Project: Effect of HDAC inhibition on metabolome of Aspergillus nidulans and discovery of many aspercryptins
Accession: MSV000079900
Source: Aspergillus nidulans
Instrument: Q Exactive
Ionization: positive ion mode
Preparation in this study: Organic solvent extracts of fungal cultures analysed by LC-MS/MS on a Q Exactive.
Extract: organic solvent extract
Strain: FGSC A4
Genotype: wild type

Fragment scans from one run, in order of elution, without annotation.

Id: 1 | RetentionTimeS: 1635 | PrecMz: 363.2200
ProductMz | I
253.1586 | 10
263.1429 | 13
281.1534 | 27
285.1846 | 25
299.0548 | 24
299.1640 | 25
301.1796 | 100
309.1848 | 10
327.1590 | 14
327.1951 | 30
345.0626 | 12
345.0966 | 54
345.1695 | 36
345.2045 | 19
//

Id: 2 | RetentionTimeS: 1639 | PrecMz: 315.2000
ProductMz | I
91.0547 | 100
92.0580 | 58
127.0754 | 6
149.0233 | 42
150.0266 | 32
187.1116 | 8
212.0706 | 5
213.1274 | 9
228.0653 | 8
252.1019 | 5
258.0872 | 18
279.1742 | 21
283.0823 | 40
297.1848 | 22
//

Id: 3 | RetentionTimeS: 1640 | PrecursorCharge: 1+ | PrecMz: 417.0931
ProductMz | I
259.0603 | 8
271.0601 | 64
295.0599 | 11
299.1277 | 13
303.1229 | 9
313.0706 | 24
317.1380 | 13
330.0971 | 19
345.1332 | 19
355.0924 | 15
356.0764 | 100
363.1437 | 60
364.1472 | 15
398.1598 | 11
//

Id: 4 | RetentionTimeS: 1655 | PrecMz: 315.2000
ProductMz | I
91.0548 | 100
92.0581 | 55
127.0755 | 13
149.0234 | 41
150.0268 | 33
173.0962 | 8
187.1118 | 8
213.1274 | 8
258.0873 | 34
272.1029 | 11
279.1743 | 28
283.0825 | 72
297.1850 | 23
315.1953 | 52
//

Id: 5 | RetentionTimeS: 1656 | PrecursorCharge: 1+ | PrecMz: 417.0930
ProductMz | I
259.0600 | 9
271.0599 | 65
295.0600 | 12
299.1277 | 12
303.1228 | 8
313.0705 | 24
317.1382 | 11
330.0970 | 8
345.1331 | 17
346.1366 | 7
355.0923 | 14
356.0763 | 100
363.1435 | 49
364.1471 | 14
//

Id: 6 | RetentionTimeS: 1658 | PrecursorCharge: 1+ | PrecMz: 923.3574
ProductMz | I
267.1337 | 9
604.1830 | 8
622.1925 | 30
640.2035 | 4
734.2427 | 12
877.3732 | 6
888.3181 | 18
906.3297 | 100
907.3317 | 10
//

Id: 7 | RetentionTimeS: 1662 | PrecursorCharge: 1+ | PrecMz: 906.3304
ProductMz | I
112.0761 | 6
180.1019 | 7
267.1342 | 7
270.0424 | 6
295.0742 | 15
323.0688 | 20
434.1131 | 6
435.1205 | 6
604.1820 | 15
622.1928 | 49
640.2014 | 7
734.2440 | 22
888.3182 | 25
906.3281 | 100
//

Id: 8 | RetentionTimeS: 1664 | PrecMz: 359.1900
ProductMz | I
91.0547 | 25
149.0233 | 21
235.1481 | 17
253.1586 | 25
267.1742 | 25
271.1692 | 17
281.1536 | 18
285.1847 | 56
299.1641 | 20
323.1642 | 17
323.2003 | 28
341.1764 | 27
341.2109 | 100
359.1873 | 18
//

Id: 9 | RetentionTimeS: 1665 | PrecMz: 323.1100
ProductMz | I
157.0495 | 18
203.0912 | 8
251.0813 | 14
262.0972 | 100
288.0764 | 61
305.1030 | 36
306.0869 | 4
//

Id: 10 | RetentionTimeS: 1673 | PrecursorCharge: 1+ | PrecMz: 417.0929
ProductMz | I
222.0760 | 8
271.0600 | 62
295.0600 | 12
299.1277 | 17
303.1226 | 11
313.0705 | 22
317.1383 | 15
332.1128 | 10
345.1332 | 23
346.1366 | 8
355.0924 | 15
356.0763 | 100
363.1436 | 68
364.1471 | 23
//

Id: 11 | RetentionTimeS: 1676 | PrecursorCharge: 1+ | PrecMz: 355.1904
ProductMz | I
91.0579 | 41
103.0758 | 37
147.0441 | 53
157.1013 | 39
179.0339 | 50
221.0443 | 46
249.1848 | 62
295.1693 | 51
309.1849 | 72
311.2005 | 59
319.0809 | 55
327.1953 | 57
337.1797 | 64
355.1892 | 100
//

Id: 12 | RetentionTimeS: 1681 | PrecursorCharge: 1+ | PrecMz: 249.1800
ProductMz | I
118.0780 | 17
133.1013 | 4
150.0676 | 14
160.1247 | 11
161.0961 | 100
176.1196 | 20
//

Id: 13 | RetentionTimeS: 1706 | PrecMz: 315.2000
ProductMz | I
91.0547 | 100
92.0580 | 57
127.0755 | 42
149.0233 | 43
150.0266 | 30
173.0961 | 5
228.0653 | 5
237.1601 | 5
240.1228 | 15
252.1018 | 6
279.1741 | 17
283.0823 | 11
297.1848 | 19
315.1954 | 35
//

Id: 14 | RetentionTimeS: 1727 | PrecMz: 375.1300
ProductMz | I
256.1078 | 21
268.1079 | 17
296.1029 | 12
298.0470 | 12
299.0548 | 28
313.0704 | 11
331.0810 | 42
332.1239 | 29
339.0498 | 15
339.1955 | 6
357.0603 | 61
357.1696 | 6
357.2043 | 7
375.1295 | 100
//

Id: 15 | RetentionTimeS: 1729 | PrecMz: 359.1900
ProductMz | I
91.0547 | 35
225.1272 | 68
239.1428 | 40
253.1585 | 51
271.1691 | 41
281.1535 | 53
285.1848 | 78
287.0912 | 49
299.1641 | 54
323.1641 | 35
323.2004 | 42
341.1751 | 54
341.2107 | 100
359.1864 | 38
//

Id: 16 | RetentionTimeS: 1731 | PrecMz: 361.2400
ProductMz | I
273.1847 | 5
285.0755 | 8
297.0755 | 14
297.1848 | 4
299.2004 | 7
307.2054 | 5
315.0861 | 8
315.1953 | 10
325.2159 | 10
343.0809 | 100
343.1916 | 4
343.2264 | 16
344.0844 | 10
//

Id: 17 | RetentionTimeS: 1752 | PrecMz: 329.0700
ProductMz | I
98.9846 | 20
211.1481 | 10
221.1324 | 19
235.1481 | 10
237.1273 | 14
239.1429 | 42
255.1742 | 40
257.1535 | 30
269.1534 | 11
293.1898 | 30
301.0705 | 42
311.0548 | 100
311.2003 | 50
329.0653 | 81
//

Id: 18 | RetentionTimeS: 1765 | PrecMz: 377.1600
ProductMz | I
285.0391 | 24
297.0392 | 30
299.0548 | 30
303.0497 | 8
311.0547 | 21
313.0704 | 20
323.0547 | 57
327.0497 | 5
341.0653 | 100
341.2108 | 9
342.0688 | 8
345.0602 | 13
359.0759 | 34
377.1584 | 5
//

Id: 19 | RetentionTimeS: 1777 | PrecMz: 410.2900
ProductMz | I
223.1481 | 21
251.1429 | 25
269.1534 | 92
279.1377 | 20
287.1640 | 32
297.1483 | 54
311.1639 | 70
311.2003 | 24
329.1745 | 89
339.1591 | 25
347.1852 | 40
357.1695 | 100
375.1801 | 78
410.2895 | 18
//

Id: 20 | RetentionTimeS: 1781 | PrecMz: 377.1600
ProductMz | I
285.0392 | 23
297.0392 | 31
299.0548 | 16
311.0548 | 21
313.0704 | 20
323.0547 | 56
331.1538 | 4
341.0653 | 100
341.2107 | 5
342.0687 | 7
345.0601 | 6
359.0758 | 32
377.1587 | 5
//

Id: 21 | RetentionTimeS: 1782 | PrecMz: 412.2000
ProductMz | I
271.1326 | 12
281.1536 | 16
289.1434 | 14
299.1277 | 15
299.1642 | 17
313.1434 | 26
317.1383 | 42
331.1540 | 24
341.1747 | 12
345.1331 | 10
352.0814 | 10
358.1729 | 10
359.1490 | 42
377.1594 | 100
//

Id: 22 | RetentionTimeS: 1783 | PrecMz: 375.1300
ProductMz | I
223.1481 | 5
251.1431 | 5
256.1080 | 25
269.1536 | 8
297.1487 | 6
299.1137 | 6
301.0708 | 6
311.1642 | 5
332.1241 | 21
339.1957 | 6
357.0605 | 15
357.1700 | 6
357.2052 | 5
375.1298 | 100
//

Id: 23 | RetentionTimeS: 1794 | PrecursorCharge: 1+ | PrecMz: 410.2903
ProductMz | I
251.1430 | 24
255.1743 | 37
269.1536 | 88
293.1899 | 21
297.1486 | 50
311.1642 | 44
311.2006 | 75
327.1593 | 22
329.1749 | 68
329.2108 | 40
339.1592 | 32
347.1853 | 44
357.1697 | 100
375.1802 | 92
//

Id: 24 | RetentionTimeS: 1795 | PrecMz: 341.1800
ProductMz | I
235.1481 | 70
237.1638 | 34
243.1015 | 37
253.1586 | 35
277.1587 | 38
281.1536 | 91
295.1693 | 100
295.2053 | 34
297.0395 | 38
297.1849 | 88
313.0707 | 42
323.0550 | 82
323.1642 | 82
323.2006 | 57
//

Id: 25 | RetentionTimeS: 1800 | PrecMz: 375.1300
ProductMz | I
251.1432 | 5
256.1081 | 26
269.1537 | 5
297.1486 | 5
299.1139 | 6
301.0708 | 5
311.0551 | 7
311.1642 | 5
332.1241 | 21
339.1957 | 6
357.0605 | 12
357.1700 | 6
357.2058 | 7
375.1299 | 100
//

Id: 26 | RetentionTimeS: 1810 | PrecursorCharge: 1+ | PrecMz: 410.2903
ProductMz | I
255.1744 | 31
269.1537 | 76
271.1328 | 44
297.1486 | 63
311.1642 | 39
311.2006 | 78
313.1434 | 40
317.1384 | 50
329.1750 | 56
329.2110 | 37
339.1592 | 33
347.1854 | 48
357.1698 | 100
375.1804 | 92
//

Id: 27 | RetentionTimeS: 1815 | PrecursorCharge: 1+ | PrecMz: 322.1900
ProductMz | I
89.0604 | 4
109.1015 | 5
115.0757 | 5
149.0236 | 4
157.0497 | 18
185.0809 | 8
194.0450 | 22
199.1330 | 100
203.0916 | 9
215.1279 | 5
//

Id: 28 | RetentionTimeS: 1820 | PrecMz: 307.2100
ProductMz | I
69.0706 | 6
178.0498 | 10
179.0338 | 18
196.0603 | 32
203.1065 | 5
222.0396 | 10
229.0858 | 30
239.0660 | 83
247.0962 | 100
248.0997 | 7
//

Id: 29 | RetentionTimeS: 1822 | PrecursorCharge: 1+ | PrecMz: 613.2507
ProductMz | I
178.0500 | 14
179.0339 | 38
196.0605 | 69
222.0397 | 15
229.0860 | 20
239.0662 | 100
247.0965 | 72
307.1288 | 41
//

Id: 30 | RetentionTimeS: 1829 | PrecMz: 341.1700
ProductMz | I
207.1169 | 20
221.1325 | 18
235.1481 | 40
237.1637 | 18
253.1587 | 19
267.1380 | 26
277.1588 | 18
281.1535 | 65
295.1693 | 59
296.0917 | 26
297.1849 | 29
323.1281 | 22
323.1641 | 58
341.1747 | 100
//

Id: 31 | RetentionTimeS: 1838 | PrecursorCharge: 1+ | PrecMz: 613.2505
ProductMz | I
178.0499 | 15
179.0339 | 37
196.0605 | 76
222.0397 | 17
229.0859 | 22
239.0662 | 100
247.0965 | 73
307.1288 | 41
//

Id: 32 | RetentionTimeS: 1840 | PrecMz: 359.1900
ProductMz | I
225.1272 | 6
267.1378 | 7
285.0757 | 11
299.0550 | 6
299.1641 | 10
300.0626 | 20
301.0704 | 29
313.0705 | 33
323.1277 | 15
331.0811 | 11
341.0654 | 100
341.1382 | 15
342.0692 | 8
359.1854 | 8
//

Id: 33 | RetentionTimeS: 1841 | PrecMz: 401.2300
ProductMz | I
235.1481 | 3
295.1689 | 8
297.1848 | 4
340.0814 | 9
340.1908 | 2
341.0654 | 35
341.1744 | 5
342.0689 | 3
355.2022 | 4
366.0609 | 2
382.1112 | 3
383.0880 | 9
383.2185 | 2
401.2299 | 100
//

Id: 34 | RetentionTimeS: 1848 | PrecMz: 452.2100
ProductMz | I
334.1072 | 16
350.1022 | 24
352.1177 | 6
365.1256 | 99
366.1326 | 16
383.1361 | 32
384.1439 | 100
385.1468 | 5
452.2066 | 19
//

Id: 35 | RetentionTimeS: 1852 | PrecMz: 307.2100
ProductMz | I
69.0706 | 6
178.0499 | 10
179.0339 | 17
196.0605 | 32
203.1067 | 5
222.0397 | 10
229.0859 | 29
235.1480 | 19
239.0661 | 85
240.0699 | 4
247.0964 | 100
248.0998 | 6
307.2054 | 17
//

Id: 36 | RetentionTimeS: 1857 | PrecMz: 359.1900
ProductMz | I
285.0755 | 11
299.0549 | 6
300.0626 | 20
301.0704 | 29
313.0704 | 34
323.1277 | 7
331.0810 | 10
341.0654 | 100
341.1379 | 8
342.0689 | 8
//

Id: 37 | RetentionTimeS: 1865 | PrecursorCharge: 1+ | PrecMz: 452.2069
ProductMz | I
324.0867 | 7
334.1073 | 15
350.1021 | 26
352.1181 | 6
365.1257 | 100
366.1323 | 19
383.1362 | 31
384.1440 | 99
385.1472 | 7
452.2067 | 19
//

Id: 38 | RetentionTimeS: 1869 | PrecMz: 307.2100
ProductMz | I
69.0706 | 6
178.0499 | 10
179.0339 | 18
196.0605 | 31
203.1066 | 5
222.0397 | 10
229.0859 | 29
235.1481 | 10
239.0661 | 83
240.0699 | 4
247.0964 | 100
248.0999 | 8
307.2055 | 9
//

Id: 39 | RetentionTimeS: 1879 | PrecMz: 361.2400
ProductMz | I
237.1636 | 6
241.1585 | 5
279.1742 | 6
283.1691 | 5
297.1848 | 7
313.0704 | 10
315.1955 | 5
325.0704 | 100
325.1796 | 6
326.0738 | 9
342.0688 | 7
343.0812 | 41
343.1902 | 11
343.2255 | 5
//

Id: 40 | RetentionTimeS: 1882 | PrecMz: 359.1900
ProductMz | I
267.1377 | 6
285.0757 | 11
299.0550 | 6
299.1642 | 5
300.0626 | 18
301.0703 | 27
313.0704 | 33
323.1277 | 6
331.0811 | 9
341.0653 | 100
341.1384 | 6
342.0689 | 9
359.1850 | 5
//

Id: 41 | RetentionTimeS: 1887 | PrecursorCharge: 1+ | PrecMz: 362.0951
ProductMz | I
241.1586 | 5
285.0391 | 4
313.0705 | 9
325.0704 | 100
326.0737 | 30
343.0811 | 39
343.2262 | 4
344.0845 | 13
//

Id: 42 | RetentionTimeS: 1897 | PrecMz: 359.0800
ProductMz | I
147.0917 | 5
225.1275 | 3
267.1381 | 4
285.0756 | 4
299.1644 | 4
300.0628 | 7
301.0706 | 11
313.0705 | 14
313.1797 | 5
323.1278 | 5
331.0812 | 4
341.0655 | 43
341.1383 | 5
359.0759 | 100
//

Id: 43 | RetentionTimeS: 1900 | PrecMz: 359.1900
ProductMz | I
147.0916 | 14
225.1273 | 9
267.1377 | 11
285.0755 | 10
299.1641 | 10
300.0626 | 18
301.0703 | 25
313.0703 | 32
313.1795 | 11
323.1276 | 13
331.0811 | 9
341.0653 | 100
341.1378 | 13
359.1852 | 10
//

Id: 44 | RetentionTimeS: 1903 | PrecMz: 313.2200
ProductMz | I
91.0547 | 100
149.0233 | 51
189.1273 | 4
223.1480 | 6
241.1585 | 16
295.0599 | 5
295.2055 | 6
313.2161 | 11
//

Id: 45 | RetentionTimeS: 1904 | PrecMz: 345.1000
ProductMz | I
137.0596 | 4
270.1932 | 6
281.1899 | 7
284.1725 | 5
285.1484 | 8
285.1848 | 9
286.1880 | 18
299.2007 | 5
309.1847 | 9
326.0739 | 6
326.2193 | 6
327.0860 | 100
327.1951 | 22
345.0969 | 11
//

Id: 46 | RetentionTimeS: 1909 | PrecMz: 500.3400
ProductMz | I
199.1329 | 7
200.1362 | 6
201.1485 | 19
220.0604 | 13
222.0760 | 35
342.0970 | 7
371.1125 | 4
396.1440 | 74
397.1474 | 9
414.1544 | 100
415.1578 | 14
432.1651 | 30
//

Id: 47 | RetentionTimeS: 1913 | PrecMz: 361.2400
ProductMz | I
223.1481 | 8
241.1586 | 12
285.1848 | 7
297.1849 | 6
299.2004 | 5
313.0705 | 10
315.1954 | 20
325.0704 | 100
325.2159 | 10
326.0738 | 10
343.0811 | 42
343.1908 | 7
343.2263 | 11
344.0846 | 5
//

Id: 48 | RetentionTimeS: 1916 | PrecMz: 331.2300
ProductMz | I
97.0652 | 7
222.0760 | 100
223.1480 | 8
241.1586 | 6
271.0600 | 13
295.2056 | 6
313.2164 | 5
314.1020 | 7
//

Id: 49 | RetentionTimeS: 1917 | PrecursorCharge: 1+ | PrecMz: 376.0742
ProductMz | I
301.0704 | 13
315.0497 | 8
325.0340 | 100
326.0374 | 29
329.0652 | 30
330.0687 | 9
343.0446 | 28
344.0481 | 8
357.0602 | 51
358.0636 | 15
376.0742 | 21
//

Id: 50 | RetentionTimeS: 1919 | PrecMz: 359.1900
ProductMz | I
147.0916 | 29
253.1585 | 58
281.1534 | 60
295.1691 | 29
299.1642 | 34
301.0702 | 24
313.0703 | 35
313.1797 | 44
323.1275 | 43
323.1640 | 27
341.0653 | 100
341.1382 | 43
341.1743 | 25
359.1852 | 27
//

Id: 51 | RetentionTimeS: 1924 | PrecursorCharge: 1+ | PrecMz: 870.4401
ProductMz | I
435.1288 | 23
436.1359 | 7
453.1392 | 100
454.1456 | 20
522.2099 | 25
//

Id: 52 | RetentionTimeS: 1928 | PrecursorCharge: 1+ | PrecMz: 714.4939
ProductMz | I
223.1480 | 8
241.1585 | 42
295.2054 | 26
313.2159 | 100
314.2193 | 7
//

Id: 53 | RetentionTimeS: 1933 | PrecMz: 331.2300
ProductMz | I
97.0653 | 16
222.0760 | 100
223.1481 | 17
241.1586 | 19
255.1742 | 6
271.0600 | 11
295.2057 | 8
314.1022 | 8
331.2261 | 10
//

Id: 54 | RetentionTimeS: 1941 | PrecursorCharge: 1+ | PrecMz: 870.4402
ProductMz | I
435.1289 | 21
436.1362 | 8
453.1393 | 100
454.1458 | 19
522.2100 | 24
//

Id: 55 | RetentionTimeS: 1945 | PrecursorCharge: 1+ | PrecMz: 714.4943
ProductMz | I
223.1480 | 8
241.1585 | 44
295.2055 | 26
313.2159 | 100
314.2193 | 9
//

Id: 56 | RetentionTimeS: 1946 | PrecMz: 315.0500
ProductMz | I
172.1201 | 6
184.1201 | 6
189.1273 | 12
190.1306 | 21
223.1480 | 8
224.1513 | 33
238.1670 | 6
240.1463 | 5
241.1585 | 24
242.1617 | 100
243.1649 | 11
256.1774 | 13
296.2088 | 19
315.0495 | 15
//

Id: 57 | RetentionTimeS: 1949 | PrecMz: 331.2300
ProductMz | I
97.0653 | 28
183.1169 | 5
199.1481 | 5
222.0760 | 100
223.1480 | 31
237.1637 | 5
241.1586 | 31
255.1743 | 10
271.0602 | 6
277.1950 | 6
295.2057 | 13
313.2162 | 8
314.1021 | 7
331.2265 | 21
//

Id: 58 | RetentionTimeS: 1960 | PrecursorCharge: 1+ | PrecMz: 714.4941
ProductMz | I
223.1481 | 8
241.1585 | 42
295.2055 | 27
313.2159 | 100
314.2193 | 7
//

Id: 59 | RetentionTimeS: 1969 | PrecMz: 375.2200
ProductMz | I
223.1480 | 11
237.1637 | 8
251.1793 | 9
269.1536 | 8
283.1693 | 11
297.1848 | 14
301.0706 | 13
315.0498 | 10
325.0340 | 100
326.0375 | 10
329.0654 | 35
339.1952 | 8
343.0446 | 41
357.0602 | 64
//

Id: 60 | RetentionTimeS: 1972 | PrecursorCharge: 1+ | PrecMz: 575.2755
ProductMz | I
136.0618 | 4
140.0706 | 5
150.0550 | 4
152.0706 | 17
153.0785 | 12
178.0499 | 10
300.0866 | 8
329.1130 | 72
354.1335 | 17
356.1490 | 53
506.2024 | 4
507.2125 | 100
508.2161 | 9
//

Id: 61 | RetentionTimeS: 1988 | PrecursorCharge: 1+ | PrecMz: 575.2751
ProductMz | I
136.0618 | 12
140.0706 | 5
150.0550 | 5
152.0706 | 18
153.0785 | 11
178.0499 | 9
300.0865 | 8
313.0707 | 6
329.1130 | 70
354.1334 | 18
356.1490 | 53
506.2025 | 7
507.2125 | 100
508.2160 | 9
//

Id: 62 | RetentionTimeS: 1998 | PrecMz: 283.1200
ProductMz | I
161.0961 | 12
173.0598 | 29
188.0832 | 17
189.0910 | 42
205.0860 | 44
206.0940 | 17
209.0809 | 9
209.1325 | 18
221.1172 | 100
222.1205 | 5
223.1481 | 13
237.1121 | 90
251.1430 | 5
265.1070 | 23
//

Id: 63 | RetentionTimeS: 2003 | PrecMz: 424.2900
ProductMz | I
213.1484 | 100
223.1481 | 8
251.1429 | 8
257.1746 | 5
269.1535 | 12
283.1691 | 12
301.1797 | 15
311.1640 | 16
325.1796 | 7
329.1746 | 8
343.1902 | 24
361.2007 | 8
371.1852 | 16
389.1957 | 12
//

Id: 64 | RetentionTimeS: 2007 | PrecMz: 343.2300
ProductMz | I
147.0916 | 71
209.1324 | 5
223.1480 | 6
253.1586 | 6
269.1898 | 7
271.1691 | 5
283.1691 | 15
285.0392 | 6
297.1848 | 5
313.0704 | 8
325.0704 | 100
325.1796 | 7
325.2156 | 7
326.0740 | 11
//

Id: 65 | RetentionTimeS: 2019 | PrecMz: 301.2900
ProductMz | I
146.1176 | 5
240.2321 | 100
//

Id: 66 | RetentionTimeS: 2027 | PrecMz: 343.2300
ProductMz | I
147.0917 | 12
209.1325 | 8
223.1481 | 10
251.1430 | 5
283.1692 | 20
285.0392 | 4
297.1849 | 5
307.2055 | 7
313.0705 | 7
325.0705 | 100
325.1798 | 6
325.2157 | 8
326.0739 | 10
343.2249 | 7
//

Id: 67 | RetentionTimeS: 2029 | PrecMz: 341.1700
ProductMz | I
223.1481 | 13
235.1481 | 31
239.1066 | 9
239.1430 | 11
251.1430 | 10
253.1586 | 42
263.1430 | 9
277.1585 | 9
281.1535 | 100
295.1693 | 21
299.1643 | 11
323.0550 | 33
323.1641 | 45
341.1751 | 78
//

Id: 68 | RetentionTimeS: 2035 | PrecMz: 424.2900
ProductMz | I
213.1485 | 100
223.1481 | 7
251.1430 | 6
283.1693 | 8
311.1640 | 7
343.1904 | 7
361.2009 | 6
364.1178 | 10
371.1853 | 12
389.1958 | 9
//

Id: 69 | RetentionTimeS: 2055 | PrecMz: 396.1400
ProductMz | I
101.0601 | 4
222.0760 | 100
223.0795 | 4
254.1619 | 8
281.1536 | 5
282.1568 | 26
300.1673 | 8
314.1829 | 5
324.1673 | 4
332.1935 | 7
335.0911 | 4
342.1780 | 7
378.1334 | 8
396.1440 | 29
//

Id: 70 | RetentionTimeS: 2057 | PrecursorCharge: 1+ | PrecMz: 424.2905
ProductMz | I
84.0813 | 6
213.1483 | 100
223.1480 | 5
251.1429 | 6
283.1691 | 10
311.1640 | 6
335.0912 | 10
343.1902 | 7
361.2006 | 6
364.1175 | 33
371.1851 | 11
389.1956 | 9
//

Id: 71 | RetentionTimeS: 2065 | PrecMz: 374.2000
ProductMz | I
151.0753 | 21
207.1015 | 15
253.1585 | 10
309.1846 | 17
313.0704 | 22
313.1795 | 11
327.0860 | 28
327.1951 | 63
328.1985 | 24
341.0652 | 20
345.0965 | 11
355.0808 | 100
355.1900 | 11
356.0842 | 38
//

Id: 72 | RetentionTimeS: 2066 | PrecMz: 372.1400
ProductMz | I
151.0753 | 8
178.0499 | 13
204.1019 | 6
309.1848 | 8
311.2003 | 14
312.0862 | 6
313.0704 | 18
327.0861 | 21
327.1952 | 24
337.1068 | 5
341.0654 | 19
345.0967 | 10
354.1333 | 48
355.0809 | 100
//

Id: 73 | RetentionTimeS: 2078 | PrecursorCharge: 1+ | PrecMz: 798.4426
ProductMz | I
135.0804 | 14
151.0753 | 47
173.0961 | 6
293.1896 | 15
295.2054 | 17
309.1846 | 14
311.2003 | 50
313.2159 | 89
327.1951 | 65
329.2108 | 16
337.1795 | 8
339.1953 | 23
357.2056 | 100
373.2007 | 12
//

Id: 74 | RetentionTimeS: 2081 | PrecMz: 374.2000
ProductMz | I
135.0805 | 6
151.0753 | 18
311.2003 | 5
313.0704 | 20
314.0738 | 6
327.0860 | 29
327.1951 | 18
328.0894 | 9
328.1986 | 7
341.0652 | 20
342.0688 | 7
345.0966 | 10
355.0809 | 100
356.0842 | 37
//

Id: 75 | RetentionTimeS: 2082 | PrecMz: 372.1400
ProductMz | I
178.0499 | 11
204.1019 | 5
312.0863 | 5
313.0705 | 15
327.0862 | 21
327.1953 | 5
337.1070 | 4
341.0654 | 17
345.0967 | 9
354.1334 | 40
355.0810 | 100
//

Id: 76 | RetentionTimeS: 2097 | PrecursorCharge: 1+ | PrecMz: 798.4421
ProductMz | I
135.0804 | 14
151.0753 | 48
291.1741 | 8
293.1897 | 14
295.2055 | 15
309.1848 | 14
311.2003 | 47
313.2159 | 75
327.1952 | 60
329.2110 | 13
339.1952 | 22
355.1902 | 7
357.2057 | 100
373.2010 | 9
//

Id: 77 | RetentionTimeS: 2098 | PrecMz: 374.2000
ProductMz | I
151.0752 | 11
313.0702 | 22
314.0736 | 7
327.0859 | 29
327.1950 | 11
328.0893 | 9
328.1984 | 4
341.0651 | 21
342.0687 | 7
345.0964 | 10
355.0807 | 100
356.0840 | 36
//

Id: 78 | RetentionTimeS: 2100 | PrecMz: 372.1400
ProductMz | I
178.0499 | 5
313.0705 | 20
327.0861 | 23
327.1951 | 5
341.0654 | 17
345.0966 | 10
354.1334 | 18
355.0809 | 100
//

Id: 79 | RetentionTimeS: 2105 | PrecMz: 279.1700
ProductMz | I
57.0707 | 11
149.0233 | 100
195.1169 | 7
251.1794 | 9
//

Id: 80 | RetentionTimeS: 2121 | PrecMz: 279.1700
ProductMz | I
57.0707 | 10
149.0233 | 100
195.1168 | 8
251.1793 | 11
261.1637 | 4
279.1742 | 19
//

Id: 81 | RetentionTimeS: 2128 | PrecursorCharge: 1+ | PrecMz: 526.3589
ProductMz | I
89.0602 | 6
133.0860 | 6
136.0757 | 11
199.1440 | 4
227.1640 | 100
235.1440 | 7
263.1389 | 14
271.1902 | 7
299.1388 | 6
327.1338 | 7
//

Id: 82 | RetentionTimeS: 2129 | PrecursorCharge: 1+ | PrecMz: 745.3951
ProductMz | I
239.1429 | 12
249.1637 | 12
267.1742 | 43
285.1847 | 16
295.1691 | 100
309.1847 | 16
313.0704 | 11
313.1796 | 16
327.1953 | 27
337.1795 | 32
345.2058 | 12
355.1901 | 32
385.2350 | 7
386.2383 | 7
//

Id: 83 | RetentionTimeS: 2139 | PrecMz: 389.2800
ProductMz | I
239.1429 | 16
249.1637 | 14
251.1429 | 14
267.1742 | 50
277.1586 | 13
283.1692 | 23
285.1848 | 18
295.1691 | 100
309.1848 | 19
313.1796 | 18
327.1953 | 29
337.1796 | 31
355.1902 | 29
389.2837 | 33
//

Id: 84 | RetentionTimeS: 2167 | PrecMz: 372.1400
ProductMz | I
129.0547 | 7
178.0499 | 22
204.1019 | 11
285.0394 | 7
295.0600 | 11
311.2004 | 7
312.0864 | 11
313.0707 | 14
327.0862 | 7
337.1071 | 11
339.0499 | 9
353.1017 | 10
354.1333 | 100
355.0816 | 26
//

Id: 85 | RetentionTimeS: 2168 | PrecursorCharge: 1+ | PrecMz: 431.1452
ProductMz | I
175.0754 | 5
176.1119 | 5
179.0339 | 49
219.0651 | 7
269.0807 | 7
295.0600 | 86
307.0963 | 7
309.1120 | 13
313.0704 | 100
314.0739 | 5
335.0912 | 57
353.1017 | 87
354.1054 | 5
388.2116 | 6
//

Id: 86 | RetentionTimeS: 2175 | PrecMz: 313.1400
ProductMz | I
91.0547 | 100
149.0233 | 51
179.0339 | 12
223.1481 | 7
239.1429 | 5
241.1585 | 14
267.0651 | 6
295.0599 | 38
295.2055 | 9
//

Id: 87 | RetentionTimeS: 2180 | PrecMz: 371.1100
ProductMz | I
129.0548 | 6
147.0652 | 7
178.0499 | 12
204.1019 | 6
285.0392 | 57
311.0549 | 20
311.2005 | 7
312.0863 | 6
337.1069 | 6
339.0499 | 14
353.1017 | 100
354.1061 | 6
354.1333 | 56
371.1123 | 10
//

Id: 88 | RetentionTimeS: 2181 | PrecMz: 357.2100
ProductMz | I
249.1848 | 11
279.2106 | 5
297.1853 | 5
297.2211 | 5
299.0548 | 13
311.0547 | 100
311.2003 | 7
312.0581 | 9
313.2160 | 4
329.0654 | 4
339.0509 | 6
339.0861 | 15
339.1953 | 7
357.2058 | 5
//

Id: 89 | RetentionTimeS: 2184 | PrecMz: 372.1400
ProductMz | I
178.0499 | 24
204.1019 | 12
285.0393 | 20
311.0548 | 6
312.0863 | 11
313.0708 | 8
327.0862 | 9
337.1069 | 12
341.0656 | 7
353.1018 | 30
354.1059 | 11
354.1333 | 100
355.0813 | 31
355.1366 | 8
//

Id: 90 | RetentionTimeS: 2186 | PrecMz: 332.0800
ProductMz | I
221.0444 | 4
271.0599 | 48
271.1690 | 19
272.0632 | 10
272.1725 | 4
299.0548 | 100
300.0581 | 25
313.1796 | 8
332.0843 | 20
//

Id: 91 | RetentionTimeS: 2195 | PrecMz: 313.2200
ProductMz | I
91.0547 | 100
149.0234 | 49
179.0339 | 9
223.1481 | 7
235.1481 | 11
239.1430 | 12
241.1586 | 16
253.1224 | 6
253.1586 | 19
281.1536 | 6
295.0600 | 28
295.1693 | 14
295.2054 | 7
313.2161 | 26
//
